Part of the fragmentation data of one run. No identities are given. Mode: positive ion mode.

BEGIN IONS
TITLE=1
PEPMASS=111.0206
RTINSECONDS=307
78.999 5
88.005 100
97.010 54
100.011 5
END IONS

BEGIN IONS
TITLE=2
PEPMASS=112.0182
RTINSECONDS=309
79.997 4
88.005 7
89.002 100
97.010 4
98.008 59
100.011 8
END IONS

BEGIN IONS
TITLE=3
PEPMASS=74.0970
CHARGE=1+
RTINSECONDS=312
56.050 17
57.034 7
57.071 2
74.097 100
END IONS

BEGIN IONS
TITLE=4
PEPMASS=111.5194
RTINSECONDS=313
88.005 100
89.002 54
97.010 45
98.008 28
100.011 15
106.015 4
END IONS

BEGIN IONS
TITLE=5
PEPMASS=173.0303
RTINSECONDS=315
80.993 5
99.004 30
104.009 6
107.951 4
122.019 100
130.966 5
131.968 5
132.004 39
145.035 13
148.977 5
149.980 7
150.014 92
173.030 17
END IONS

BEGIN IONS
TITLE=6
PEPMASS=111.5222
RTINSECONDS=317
79.000 4
88.005 100
89.002 55
97.010 63
98.008 30
100.011 14
END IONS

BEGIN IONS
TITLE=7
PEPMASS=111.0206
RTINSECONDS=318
78.999 5
88.005 100
97.010 53
100.011 4
END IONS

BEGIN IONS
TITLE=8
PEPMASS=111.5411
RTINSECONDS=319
88.005 100
89.002 91
97.010 58
98.008 57
100.011 16
END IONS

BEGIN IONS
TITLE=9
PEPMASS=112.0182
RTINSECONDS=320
88.005 7
89.002 100
98.008 56
100.011 9
112.018 4
END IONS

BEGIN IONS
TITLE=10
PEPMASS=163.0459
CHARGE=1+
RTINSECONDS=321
80.946 16
84.960 4
98.956 6
116.966 28
121.957 6
122.019 8
138.034 10
139.982 56
140.030 100
163.046 63
END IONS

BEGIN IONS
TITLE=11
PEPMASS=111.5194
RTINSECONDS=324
78.999 4
88.005 100
89.002 44
97.010 51
98.008 27
100.011 12
106.015 5
END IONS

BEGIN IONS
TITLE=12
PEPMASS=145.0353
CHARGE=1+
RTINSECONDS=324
60.987 4
62.930 11
78.998 5
97.008 13
99.044 6
104.009 5
121.966 25
122.019 100
140.030 6
145.035 17
END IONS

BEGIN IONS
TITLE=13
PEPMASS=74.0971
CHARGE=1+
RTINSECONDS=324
56.050 17
57.034 7
57.071 2
74.097 100
END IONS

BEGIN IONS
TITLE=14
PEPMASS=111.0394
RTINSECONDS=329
78.999 5
88.005 100
97.010 53
100.011 7
END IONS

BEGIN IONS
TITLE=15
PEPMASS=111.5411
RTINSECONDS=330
88.005 100
89.002 88
97.010 58
98.008 51
100.011 24
107.013 4
END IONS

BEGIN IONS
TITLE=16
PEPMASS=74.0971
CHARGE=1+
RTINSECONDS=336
56.050 12
57.034 6
57.071 1
74.097 100
END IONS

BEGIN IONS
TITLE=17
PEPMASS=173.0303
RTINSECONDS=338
80.993 4
99.004 32
104.009 6
122.019 100
130.967 4
132.004 37
145.035 13
148.977 5
149.980 5
150.014 98
173.030 20
END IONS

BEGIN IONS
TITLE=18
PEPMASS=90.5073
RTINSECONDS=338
70.066 7
72.081 100
END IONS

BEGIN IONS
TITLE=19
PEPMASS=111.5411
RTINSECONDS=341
79.997 4
88.005 100
89.002 88
97.010 54
98.008 55
100.011 19
END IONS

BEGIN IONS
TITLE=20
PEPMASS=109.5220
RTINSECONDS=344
69.045 5
77.999 15
87.004 100
96.010 15
98.014 10
END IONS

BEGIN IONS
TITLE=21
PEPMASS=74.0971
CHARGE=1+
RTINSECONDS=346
56.050 12
57.034 7
57.071 1
70.988 1
74.097 100
END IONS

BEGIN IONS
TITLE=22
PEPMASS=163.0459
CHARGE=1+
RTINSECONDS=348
80.946 15
84.960 5
98.956 4
116.966 21
121.957 6
122.019 8
138.034 7
139.982 48
140.030 100
163.046 58
END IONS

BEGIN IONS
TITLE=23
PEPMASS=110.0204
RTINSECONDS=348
72.938 5
77.999 12
87.005 100
96.010 14
END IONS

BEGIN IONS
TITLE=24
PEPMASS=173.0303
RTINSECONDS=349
80.993 4
97.008 4
99.004 31
104.009 5
107.951 4
122.019 100
130.967 6
131.968 4
132.004 38
145.035 13
148.977 5
149.980 6
150.014 99
173.030 19
END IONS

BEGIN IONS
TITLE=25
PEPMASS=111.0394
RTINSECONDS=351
88.005 100
97.010 51
100.011 7
END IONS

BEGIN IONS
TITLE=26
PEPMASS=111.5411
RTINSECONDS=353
88.005 100
89.002 72
97.010 48
98.008 48
100.011 26
END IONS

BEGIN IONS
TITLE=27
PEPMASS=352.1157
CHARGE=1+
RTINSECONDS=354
84.081 46
269.105 3
334.105 14
352.116 100
END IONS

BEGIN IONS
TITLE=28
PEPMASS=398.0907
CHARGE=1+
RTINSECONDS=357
274.074 4
276.091 8
292.085 7
298.074 24
316.085 100
334.096 24
339.101 14
370.059 6
398.091 95
END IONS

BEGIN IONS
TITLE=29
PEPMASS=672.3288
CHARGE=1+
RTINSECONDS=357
184.112 4
212.108 7
268.097 100
286.107 28
314.138 38
END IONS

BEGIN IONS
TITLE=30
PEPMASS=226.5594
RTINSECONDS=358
56.965 7
57.936 22
72.045 4
75.936 6
81.070 4
91.055 6
98.961 15
113.964 12
113.985 11
115.964 5
116.962 30
116.972 100
131.995 28
134.972 6
139.988 21
141.980 24
155.011 4
184.112 15
212.107 26
213.043 12
213.113 4
215.051 13
END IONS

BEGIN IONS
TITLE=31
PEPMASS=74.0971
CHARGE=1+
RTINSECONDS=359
56.050 13
57.034 7
57.071 2
74.097 100
END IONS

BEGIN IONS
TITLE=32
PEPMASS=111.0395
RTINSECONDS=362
88.005 100
97.010 64
100.011 7
END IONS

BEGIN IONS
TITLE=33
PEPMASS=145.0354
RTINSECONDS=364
62.930 18
78.998 6
97.008 11
99.044 6
100.113 5
103.956 7
104.009 5
121.966 41
122.019 100
140.030 6
145.035 19
END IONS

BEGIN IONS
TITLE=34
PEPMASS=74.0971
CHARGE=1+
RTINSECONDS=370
56.050 12
57.034 6
57.045 1
57.071 2
74.097 100
END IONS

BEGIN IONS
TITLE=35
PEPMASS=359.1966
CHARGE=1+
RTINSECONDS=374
212.106 6
268.097 100
268.124 5
286.107 35
314.138 14
END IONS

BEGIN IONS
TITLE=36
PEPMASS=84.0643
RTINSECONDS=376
56.050 100
END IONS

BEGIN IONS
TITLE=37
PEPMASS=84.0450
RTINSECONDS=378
56.050 20
84.045 100
END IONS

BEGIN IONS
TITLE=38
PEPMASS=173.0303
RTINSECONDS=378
99.004 31
104.009 7
107.951 4
122.019 100
130.966 5
131.968 5
132.004 39
145.035 16
148.977 5
149.980 5
150.014 98
173.030 25
END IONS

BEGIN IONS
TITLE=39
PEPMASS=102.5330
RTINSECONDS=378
56.966 100
70.013 11
79.018 39
88.024 19
END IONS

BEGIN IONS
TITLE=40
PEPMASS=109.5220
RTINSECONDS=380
72.938 4
74.998 4
77.999 12
87.005 100
96.010 12
98.014 10
END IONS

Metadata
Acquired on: Q Exactive
Preparation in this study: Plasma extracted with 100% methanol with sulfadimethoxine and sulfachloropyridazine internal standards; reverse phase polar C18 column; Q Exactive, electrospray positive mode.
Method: polar C18, positive mode, Q Exactive
Run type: standard
Title: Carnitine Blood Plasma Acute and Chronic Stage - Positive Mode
